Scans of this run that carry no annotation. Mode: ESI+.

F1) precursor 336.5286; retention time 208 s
131.080   474
136.075   999
168.108   539
169.129   460
207.126   410
225.069   381
237.881   381
255.139   402
296.905   489
300.076   467

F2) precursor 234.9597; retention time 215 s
120.081   554
136.923   702
138.963   689
158.927   513
168.923   716
168.962   567
190.134   500
198.929   999
216.942   581
218.929   554

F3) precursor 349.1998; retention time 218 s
109.101   786
124.035   754
133.083   835
159.115   868
168.003   754
171.115   786
203.992   835
230.915   786
241.882   966
244.934   999

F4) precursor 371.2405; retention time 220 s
120.082   504
185.082   555
248.147   495
283.164   512
306.705   811
307.202   999
308.904   529
324.911   546
332.681   504
354.700   504

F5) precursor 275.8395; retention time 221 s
110.070   566
120.080   999
133.065   633
152.952   577
157.075   710
165.897   544
175.121   577
209.090   577
216.937   688
250.101   555

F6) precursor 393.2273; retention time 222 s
101.072   583
119.061   559
149.023   999
167.068   595
202.078   821
216.889   666
233.067   571
300.159   642
304.179   642
324.144   595

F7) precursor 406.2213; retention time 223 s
102.057   867
129.103   940
157.100   823
284.144   793
302.141   823
331.731   793
338.179   999
368.206   793
375.186   823
391.237   925

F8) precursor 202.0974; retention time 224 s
101.948   454
120.954   545
122.947   999
130.945   414
140.952   515
140.959   424
141.957   525
145.054   484
156.978   444
158.966   414

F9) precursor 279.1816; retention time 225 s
107.049   520
120.079   874
129.103   999
134.941   448
135.051   510
160.078   510
182.922   500
200.923   479
212.921   458
244.879   448

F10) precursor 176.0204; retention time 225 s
92.898   644
101.957   951
120.952   580
122.954   628
129.957   774
135.953   725
138.949   999
139.955   532
140.969   628
156.958   806

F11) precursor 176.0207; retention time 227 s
91.936   250
116.936   266
118.944   255
120.955   299
123.949   288
131.069   293
138.953   418
141.145   185
154.015   250
156.958   999

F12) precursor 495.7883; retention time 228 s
116.079   651
143.122   999
171.084   431
248.050   458
311.130   532
328.228   513
345.658   477
386.117   559
426.728   449
431.742   486

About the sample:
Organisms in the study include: Acropora, Porites
Acquired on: maXis
Extract: 70% methanol
Transect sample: A
Material: coral or algae tissue disc
Method: maXis qTOF positive mode
Setting: Malden island
Title: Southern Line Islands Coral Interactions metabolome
